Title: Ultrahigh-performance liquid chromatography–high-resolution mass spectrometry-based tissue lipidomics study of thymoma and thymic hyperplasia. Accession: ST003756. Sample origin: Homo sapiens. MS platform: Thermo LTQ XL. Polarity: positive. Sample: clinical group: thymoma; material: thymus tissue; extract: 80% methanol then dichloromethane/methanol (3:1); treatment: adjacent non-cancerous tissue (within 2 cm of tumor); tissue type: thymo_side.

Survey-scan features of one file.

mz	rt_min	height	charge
860.805	17.58	1.4e4	1
878.855	17.58	1.3e4	-
857.754	17.58	1.0e4	-
886.820	17.58	7.8e3	1
873.728	17.59	4.1e3	-
502.290	17.59	3.5e3	-
786.766	17.63	1.6e4	1
760.751	17.63	8.4e3	1
812.781	17.63	3.7e3	-
172.152	17.63	3.4e3	-
863.822	17.64	4.9e3	-
890.850	17.64	4.3e3	1
892.830	17.66	5.3e4	1
946.876	17.66	1.2e4	1
151.061	17.66	1.0e4	-
836.804	17.66	7.3e3	-
888.834	17.66	5.1e3	1
918.845	17.69	3.1e4	1
866.814	17.69	2.7e4	1
862.819	17.69	8.6e3	-
196.825	17.69	8.1e3	-
806.792	17.73	9.1e3	1
176.091	17.74	3.4e3	-
960.892	17.78	4.1e4	1
986.907	17.78	8.2e3	-
937.814	17.78	5.7e3	1
103.653	17.79	6.0e3	-
100.762	17.81	3.5e4	-
100.874	17.81	1.9e4	-
911.800	17.81	1.5e4	1
196.829	17.81	9.2e3	-
103.877	17.81	5.7e3	-
927.774	17.81	4.5e3	-
937.883	17.81	3.9e3	-
885.784	17.83	8.6e3	1
814.798	17.88	4.2e3	-
894.845	17.91	2.4e4	-
